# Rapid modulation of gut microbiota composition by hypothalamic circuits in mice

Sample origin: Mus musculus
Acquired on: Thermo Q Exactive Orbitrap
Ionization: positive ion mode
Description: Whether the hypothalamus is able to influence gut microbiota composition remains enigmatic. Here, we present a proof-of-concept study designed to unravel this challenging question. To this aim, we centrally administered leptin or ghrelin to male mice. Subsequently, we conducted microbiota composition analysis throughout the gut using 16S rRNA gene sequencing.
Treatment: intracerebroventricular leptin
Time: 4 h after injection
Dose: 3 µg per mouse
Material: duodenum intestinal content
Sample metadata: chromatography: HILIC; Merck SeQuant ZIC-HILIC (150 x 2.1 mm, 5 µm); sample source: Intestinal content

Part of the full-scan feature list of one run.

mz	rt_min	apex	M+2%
123.100	19.79	4.9e4	-
240.943	19.79	3.3e4	-
76.039	19.85	1.2e6	-
161.128	19.85	8.5e4	-
90.052	19.85	4.0e4	-
192.944	19.90	2.1e5	-
142.939	19.90	5.4e4	-
121.974	19.90	4.3e4	-
663.574	19.90	3.1e4	-
167.922	19.90	3.0e4	-
144.982	19.95	1.2e6	-
123.941	19.95	2.0e5	-
80.948	19.95	1.2e5	-
83.040	19.95	1.2e5	-
165.925	19.95	8.5e4	-
208.918	19.95	8.4e4	-
156.138	19.95	8.2e4	-
114.073	19.95	5.0e4	-
218.981	19.95	3.2e4	-
82.945	20.01	3.6e4	-
136.087	20.01	3.0e4	-
188.176	20.06	6.8e5	-
118.066	20.17	1.7e5	-
103.123	20.17	1.4e5	-
83.080	20.22	1.1e5	-
181.988	20.28	1.3e5	-
159.149	20.38	1.6e5	-
268.980	20.38	8.4e4	-
83.058	20.44	3.0e5	-
210.964	20.44	9.0e4	-
139.018	20.44	8.2e4	-
140.001	20.44	6.5e4	-
213.018	20.44	6.5e4	-
207.989	20.44	6.4e4	-
251.990	20.44	6.3e4	-
241.961	20.44	5.8e4	-
203.009	20.44	4.9e4	-
174.160	20.44	4.7e4	-
181.028	20.49	6.7e5	-
208.039	20.49	4.5e5	-
225.029	20.49	3.7e5	-
193.974	20.49	2.5e5	-
184.003	20.49	2.5e5	-
125.986	20.49	2.4e5	-
102.034	20.49	1.6e5	-
186.019	20.49	1.1e5	-
122.547	20.49	1.0e5	-
296.970	20.49	7.7e4	-
312.943	20.49	5.5e4	-
142.097	20.49	5.3e4	-
313.960	20.49	5.2e4	-
222.055	20.49	5.2e4	-
200.023	20.49	3.3e4	-
222.998	20.49	3.1e4	-
114.063	20.54	1.7e5	-
171.006	20.54	7.2e4	-
220.934	20.54	6.9e4	-
129.139	20.54	6.0e4	-
244.035	20.54	4.9e4	-
183.945	20.54	3.2e4	-
224.971	20.54	3.1e4	-
112.059	20.60	4.5e4	-
227.034	20.65	1.3e5	-
186.007	20.65	7.6e4	-
340.695	20.65	3.5e4	-
237.924	20.71	3.7e4	-
83.058	20.76	3.6e5	-
150.058	20.81	9.7e5	-
114.063	20.81	2.0e5	-
192.077	20.81	5.4e4	-
230.211	20.81	4.6e4	-
224.128	20.81	4.1e4	-
141.139	20.81	3.6e4	-
202.180	20.81	3.5e4	-
295.226	20.81	3.2e4	-
144.982	20.87	1.0e6	-
61.029	20.87	3.3e5	-
118.066	20.87	1.1e5	-
155.093	20.87	6.3e4	-
190.107	20.87	4.3e4	-
174.128	20.87	3.4e4	-
157.134	20.87	3.1e4	-
79.990	20.98	5.6e5	-
217.155	20.98	8.2e4	-
227.139	20.98	4.4e4	-
292.227	20.98	4.2e4	-
208.133	20.98	3.7e4	-
245.186	20.98	3.4e4	-
141.113	21.03	5.0e5	-
112.039	21.03	3.3e4	-
114.063	21.19	1.3e5	-
83.041	21.24	9.1e4	-
114.034	21.24	4.3e4	-
105.042	21.30	1.8e6	-
174.112	21.35	3.1e4	-
132.077	21.57	3.9e5	-
214.118	21.57	3.4e4	-
173.043	21.62	4.3e4	-
95.056	21.73	3.3e4	-
89.107	21.79	1.8e6	-
